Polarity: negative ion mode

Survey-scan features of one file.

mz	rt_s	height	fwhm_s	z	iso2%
242.182	439	5.3e1	5	-	-
103.923	439	2.0e1	4	-	-
118.992	439	7.9e0	5	-	-
242.178	440	5.9e1	6	-	-
144.931	441	1.5e1	3	-	-
134.896	442	1.0e1	6	-	-
262.872	442	1.6e1	4	-	-
476.100	443	1.9e1	4	-	-
172.869	443	8.1e0	4	-	-
146.938	443	1.9e1	6	-	-
458.153	444	4.9e1	2	-	-
114.939	444	1.4e1	3	-	-
460.150	444	9.1e0	5	-	-
145.933	445	1.9e1	18	-	-
134.989	445	1.3e1	8	-	-
190.927	445	9.8e0	5	-	-
242.182	445	4.1e1	7	-	-
162.984	447	1.8e1	24	-	-
216.869	447	6.1e0	6	-	-
172.878	447	1.2e1	5	-	-
114.940	448	1.4e1	10	-	-
118.934	448	1.0e1	6	-	-
125.934	448	9.1e0	3	-	-
146.942	450	2.5e1	12	-	-
548.099	450	1.0e1	5	-	-
173.873	451	2.0e1	10	-	-
187.852	451	7.9e0	4	-	-
112.989	451	7.2e0	8	-	-
178.982	451	1.4e1	6	-	-
458.156	452	5.2e1	11	-	-
162.989	452	1.6e1	10	-	-
174.883	452	1.3e1	5	-	-
476.110	452	1.2e1	5	-	-
125.880	452	1.1e1	5	-	-
117.933	453	2.4e1	25	-	-
458.164	453	5.3e1	4	-	-
103.925	454	1.6e1	9	-	-
190.929	454	1.3e1	8	-	-
100.936	454	3.5e1	27	-	-
173.877	455	1.9e1	8	-	-
188.871	455	6.1e0	7	-	-
128.935	456	7.4e0	5	-	-
206.975	456	2.6e1	11	-	-
103.923	457	1.8e1	15	-	-
127.877	457	8.1e0	6	-	-
199.864	457	6.1e0	5	-	-
101.945	457	1.3e1	3	-	-
145.935	458	2.2e1	11	-	-
603.354	458	7.5e0	7	-	-
143.112	458	5.1e0	5	-	-
137.011	458	4.4e1	61	-	-
174.877	459	1.3e1	9	-	-
378.791	460	7.1e0	5	-	-
173.931	460	5.1e0	3	-	-
217.864	461	9.1e0	4	-	-
127.938	461	7.5e0	3	-	-
146.943	461	2.5e1	5	-	-
555.292	462	9.1e0	5	-	-
173.878	463	2.3e1	2	-	-
187.862	463	9.8e0	5	-	-
125.879	463	1.0e1	4	-	-
126.939	463	5.2e0	2	-	-
127.873	464	8.1e0	6	-	-
127.943	464	6.1e0	6	-	-
206.980	465	2.9e1	7	-	-
118.990	465	7.1e0	3	-	-
117.930	466	2.5e1	9	-	-
218.862	467	1.3e1	6	-	-
307.864	468	9.1e0	5	-	-
128.933	468	6.1e0	5	-	-
352.857	468	9.9e0	4	-	-
144.930	469	2.5e1	4	-	-
134.895	469	1.2e1	13	-	-
469.793	469	9.1e0	8	-	-
112.986	469	9.1e0	13	-	-
147.900	469	5.1e0	4	-	-
134.993	469	1.2e1	4	-	-
235.920	469	7.1e0	4	-	-
146.894	470	5.8e0	4	-	-
183.015	470	1.1e1	5	-	-
127.879	470	6.1e0	8	-	-
564.121	473	8.1e0	5	-	-
145.933	473	2.3e1	9	-	-
102.951	474	4.0e1	99	-	-
117.932	474	2.6e1	9	-	-
146.941	474	1.8e1	5	-	-
206.976	475	2.6e1	6	-	-
217.866	475	1.3e1	7	-	-
101.939	475	1.1e1	4	-	-
114.937	475	1.7e1	4	-	-
218.877	476	1.3e1	5	-	-
135.899	476	1.1e1	6	-	-
162.986	477	1.8e1	18	-	-
172.874	477	1.0e1	5	-	-
125.875	477	8.1e0	13	-	-
125.933	477	1.9e1	26	-	-
118.993	477	1.2e1	6	-	-
190.932	477	1.0e1	4	-	-
134.990	478	1.2e1	7	-	-
198.873	479	7.1e0	6	-	-
477.120	479	8.1e0	4	-	-
180.976	479	5.1e0	9	-	-
144.925	480	2.6e1	7	-	-
145.932	480	2.2e1	7	-	-
103.927	480	1.9e1	4	-	-
218.873	480	1.5e1	8	-	-
173.934	480	6.1e0	5	-	-
162.898	480	6.1e0	3	-	-
562.108	481	4.8e1	5	-	-
563.106	481	4.4e1	8	-	-
146.940	481	2.3e1	8	-	-
187.853	482	1.2e1	8	-	-
476.108	482	9.1e0	8	-	-
125.881	482	6.4e0	2	-	-
144.927	483	2.6e1	13	-	-
103.922	483	2.5e1	7	-	-
134.902	483	1.1e1	5	-	-
199.856	484	8.3e0	5	-	-
534.097	485	1.3e1	4	-	-
101.941	485	1.2e1	6	-	-
118.933	485	1.1e1	4	-	-
112.981	485	7.9e0	4	-	-
134.986	485	1.1e1	4	-	-
562.093	486	3.4e1	4	-	-
634.025	486	8.1e0	3	-	-
183.018	487	1.3e1	10	-	-
118.997	487	8.1e0	7	-	-
199.860	488	1.1e1	3	-	-
142.942	488	5.1e0	4	-	-
218.876	488	2.1e1	4	-	-
527.295	488	1.1e1	3	-	-
118.938	489	1.1e1	2	-	-
134.898	489	1.3e1	4	-	-
162.986	490	1.7e1	5	-	-
564.111	490	1.5e1	5	-	-
188.864	490	8.1e0	8	-	-
146.896	490	7.5e0	4	-	-
122.894	490	5.2e0	3	-	-
112.986	490	9.4e0	9	-	-
183.015	490	9.1e0	3	-	-
134.990	491	1.2e1	3	-	-
114.939	492	1.5e1	7	-	-
180.905	492	5.1e0	4	-	-
186.891	492	6.1e0	5	-	-
440.837	492	6.1e0	7	-	-
145.936	493	2.2e1	12	-	-
173.875	493	1.6e1	5	-	-
127.870	493	7.1e0	4	-	-
151.928	493	5.8e0	8	-	-
206.977	493	2.9e1	12	-	-
562.095	493	1.8e1	5	-	-
123.905	493	5.1e0	6	-	-
217.870	494	1.0e1	4	-	-
425.095	494	7.1e0	3	-	-
118.997	494	1.0e1	9	-	-
117.931	495	3.0e1	35	-	-
173.879	495	2.2e1	8	-	-
162.990	495	1.1e1	5	-	-
136.893	495	1.0e1	3	-	-
127.873	495	9.1e0	11	-	-
129.940	495	7.1e0	3	-	-
102.952	496	3.6e1	32	-	-
112.991	496	1.0e1	5	-	-
263.863	497	7.1e0	4	-	-
162.986	497	1.5e1	4	-	-
200.862	497	7.8e0	5	-	-
154.943	497	6.1e0	4	-	-
134.995	498	1.2e1	4	-	-
225.908	498	1.0e1	3	-	-
146.941	499	2.1e1	4	-	-
114.938	499	1.5e1	3	-	-
190.932	499	1.3e1	6	-	-
511.254	499	8.1e0	4	-	-
178.980	500	1.3e1	4	-	-
112.986	500	1.3e1	13	-	-
113.932	500	7.2e0	7	-	-
217.863	501	1.1e1	4	-	-
143.988	501	5.1e0	3	-	-
173.875	501	2.0e1	3	-	-
127.942	502	6.1e0	8	-	-
100.935	502	4.2e1	24	-	-
103.923	502	1.9e1	8	-	-
705.234	502	8.1e0	4	-	-
344.865	502	5.1e0	4	-	-
440.827	503	5.2e0	4	-	-
144.925	504	2.9e1	9	-	-
352.854	504	1.0e1	4	-	-
206.975	505	2.2e1	4	-	-
183.017	505	1.8e1	8	-	-
262.865	505	1.7e1	5	-	-
190.930	505	1.4e1	9	-	-
100.937	506	4.6e1	7	-	-
118.998	506	1.1e1	7	-	-
162.983	507	1.8e1	6	-	-
174.876	507	1.7e1	5	-	-
178.979	508	2.0e1	4	-	-
103.925	508	1.9e1	20	-	-
265.834	508	5.1e0	4	-	-
146.942	509	3.0e1	8	-	-
187.857	509	8.1e0	6	-	-
154.934	509	7.1e0	5	-	-
171.874	509	6.1e0	4	-	-
178.988	511	9.1e0	8	-	-
262.864	511	1.2e1	3	-	-
206.979	512	3.4e1	12	-	-
206.974	513	2.4e1	4	-	-
215.864	513	8.1e0	4	-	-
171.937	513	6.1e0	7	-	-
127.874	514	7.1e0	5	-	-
144.929	514	2.6e1	9	-	-
125.880	514	6.5e0	3	-	-
118.939	515	1.0e1	4	-	-
114.940	516	1.9e1	4	-	-
176.857	516	6.5e0	3	-	-
134.896	517	1.4e1	7	-	-
576.119	518	8.1e0	6	-	-
127.880	518	7.1e0	5	-	-
110.950	518	7.1e0	2	-	-
117.932	519	3.4e1	28	-	-
174.883	519	1.8e1	6	-	-
187.977	519	5.1e0	7	-	-
187.856	519	1.3e1	7	-	-
188.861	519	9.1e0	5	-	-
218.881	520	1.0e1	4	-	-
136.893	520	6.1e0	7	-	-
146.938	521	2.2e1	3	-	-
118.996	521	8.8e0	4	-	-
112.989	521	8.2e0	6	-	-
123.907	521	8.1e0	8	-	-
143.991	521	5.1e0	4	-	-
144.925	522	3.7e1	7	-	-
101.945	522	1.5e1	4	-	-
318.987	522	5.1e0	4	-	-
126.933	522	7.1e0	4	-	-
154.944	523	7.0e0	4	-	-
134.899	525	1.4e1	3	-	-
101.942	525	1.2e1	3	-	-
235.927	525	7.1e0	5	-	-
114.935	526	9.9e0	6	-	-
144.929	526	3.0e1	7	-	-
125.931	526	2.7e1	39	-	-
173.876	527	2.1e1	4	-	-
174.880	527	1.6e1	4	-	-
183.017	527	1.4e1	3	-	-
125.880	527	1.0e1	4	-	-
118.928	527	9.1e0	3	-	-
171.880	527	7.1e0	4	-	-
218.873	527	1.9e1	11	-	-
262.856	527	1.7e1	7	-	-
136.899	527	8.8e0	6	-	-
352.861	528	8.1e0	3	-	-
162.984	528	1.0e1	3	-	-
127.876	529	6.1e0	6	-	-
190.877	529	6.1e0	4	-	-
114.938	529	1.3e1	7	-	-
171.932	529	1.0e1	6	-	-
172.862	529	9.3e0	5	-	-
101.939	530	1.5e1	6	-	-
178.979	530	1.1e1	5	-	-
187.981	531	8.1e0	5	-	-
147.893	531	7.1e0	5	-	-
188.857	531	6.1e0	7	-	-
144.925	531	2.8e1	11	-	-
190.929	531	1.9e1	3	-	-
134.986	532	8.9e0	8	-	-
102.951	532	3.5e1	25	-	-
103.925	532	2.2e1	5	-	-
187.856	532	1.4e1	4	-	-
162.983	533	1.4e1	4	-	-
262.868	533	1.6e1	6	-	-
447.149	533	1.6e1	5	-	-
114.934	533	1.5e1	5	-	-
135.908	533	9.8e0	5	-	-
134.896	534	1.1e1	7	-	-
577.123	534	5.1e0	6	-	-
187.859	535	1.2e1	7	-	-
287.785	535	8.1e0	6	-	-
261.855	535	6.1e0	4	-	-
146.939	535	2.2e1	10	-	-
272.798	535	9.1e0	9	-	-
114.938	536	1.7e1	9	-	-
173.872	536	2.0e1	5	-	-
127.933	537	1.2e1	6	-	-
112.989	537	1.0e1	6	-	-
528.099	537	2.2e1	4	-	-
118.933	537	1.5e1	9	-	-
680.021	537	1.3e1	5	-	-
502.093	538	1.7e1	4	-	-
511.096	538	2.8e1	12	-	-
178.985	538	1.2e1	8	-	-
520.069	538	1.1e1	8	-	-
137.012	539	4.2e1	20	-	-
794.939	539	6.1e0	4	-	-
144.926	539	3.9e1	11	-	-
171.874	539	9.1e0	5	-	-
173.880	540	1.6e1	6	-	-
190.933	540	1.3e1	7	-	-
145.931	540	2.5e1	7	-	-
104.930	541	7.0e0	3	-	-
102.949	541	3.5e1	5	-	-
206.978	541	2.4e1	5	-	-
134.896	541	1.6e1	8	-	-
125.880	541	9.1e0	6	-	-
172.871	542	1.7e1	6	-	-
145.935	542	1.9e1	7	-	-
217.864	542	1.1e1	3	-	-
118.997	542	6.1e0	5	-	-
647.018	543	3.6e1	7	-	-
137.013	543	3.2e1	11	-	-
118.933	543	1.0e1	3	-	-
171.936	544	9.1e0	9	-	-
206.973	544	2.5e1	7	-	-
114.935	544	1.8e1	2	-	-
502.096	545	1.0e1	4	-	-
221.162	545	2.0e1	3	-	-
112.988	545	1.0e1	4	-	-
236.112	546	4.4e1	4	-	-
236.108	546	3.1e1	14	-	-
178.979	546	1.3e1	4	-	-
134.987	548	1.2e1	5	-	-
190.933	548	1.2e1	7	-	-
501.147	548	1.1e1	7	-	-
187.859	548	1.1e1	7	-	-
648.348	548	6.1e0	3	-	-
272.795	549	1.1e1	7	-	-
127.931	549	7.1e0	6	-	-
104.931	550	6.1e0	4	-	-
146.939	551	2.3e1	8	-	-
112.987	551	1.4e1	5	-	-
178.984	551	1.2e1	6	-	-
729.989	551	5.1e0	5	-	-
137.010	552	2.9e1	2	-	-
556.034	552	1.9e1	3	-	-
174.877	552	1.9e1	4	-	-
215.865	552	9.1e0	3	-	-
173.878	552	2.6e1	5	-	-
511.101	552	1.9e1	7	-	-
118.995	552	8.1e0	3	-	-
101.940	553	1.7e1	5	-	-
134.992	553	1.3e1	9	-	-
114.939	554	1.6e1	6	-	-
144.927	554	3.4e1	9	-	-
117.932	554	3.0e1	10	-	-
187.850	554	9.1e0	7	-	-
187.982	554	9.1e0	4	-	-
199.862	555	2.0e1	5	-	-
198.868	555	7.1e0	5	-	-
469.777	555	6.1e0	6	-	-
183.021	555	1.6e1	4	-	-
368.976	555	1.5e1	4	-	-
172.870	555	1.4e1	6	-	-
171.940	556	1.0e1	4	-	-
169.882	556	5.1e0	4	-	-
102.951	556	3.7e1	30	-	-
126.937	556	8.1e0	7	-	-
128.931	556	6.7e0	7	-	-
215.870	557	8.1e0	5	-	-
173.933	557	9.1e0	6	-	-
293.187	558	1.3e1	5	-	-
127.873	558	7.1e0	8	-	-
188.848	558	5.2e0	4	-	-
676.042	559	1.1e1	3	-	-
792.948	559	6.1e0	7	-	-
206.979	559	2.6e1	12	-	-
217.871	559	1.2e1	6	-	-
198.863	559	5.8e0	6	-	-
145.933	560	2.3e1	13	-	-
200.860	560	7.0e0	5	-	-
146.944	560	2.1e1	11	-	-
103.923	560	2.0e1	18	-	-
134.988	560	1.0e1	14	-	-
104.932	560	9.1e0	3	-	-
648.044	561	7.1e0	3	-	-
144.930	561	3.3e1	7	-	-
137.012	562	4.2e1	12	-	-
174.881	562	2.1e1	3	-	-
293.178	562	1.5e1	7	-	-
171.878	562	7.1e0	8	-	-
217.865	563	1.1e1	10	-	-
143.995	563	6.1e0	4	-	-
221.158	564	1.7e1	5	-	-
144.927	564	3.6e1	9	-	-
145.936	564	1.9e1	4	-	-
118.996	564	1.2e1	6	-	-
175.877	564	6.1e0	10	-	-
114.937	565	1.8e1	18	-	-
178.981	565	1.5e1	5	-	-
134.991	565	1.4e1	7	-	-
171.939	565	6.1e0	3	-	-
225.903	566	7.1e0	3	-	-
162.986	566	1.9e1	6	-	-
137.011	567	3.3e1	4	-	-
173.876	567	2.4e1	13	-	-
262.866	567	1.9e1	6	-	-
101.942	568	1.8e1	8	-	-
113.930	568	8.1e0	4	-	-
368.984	568	4.3e1	5	-	-
117.931	569	4.1e1	25	-	-
135.905	569	1.0e1	3	-	-
145.936	570	2.2e1	11	-	-
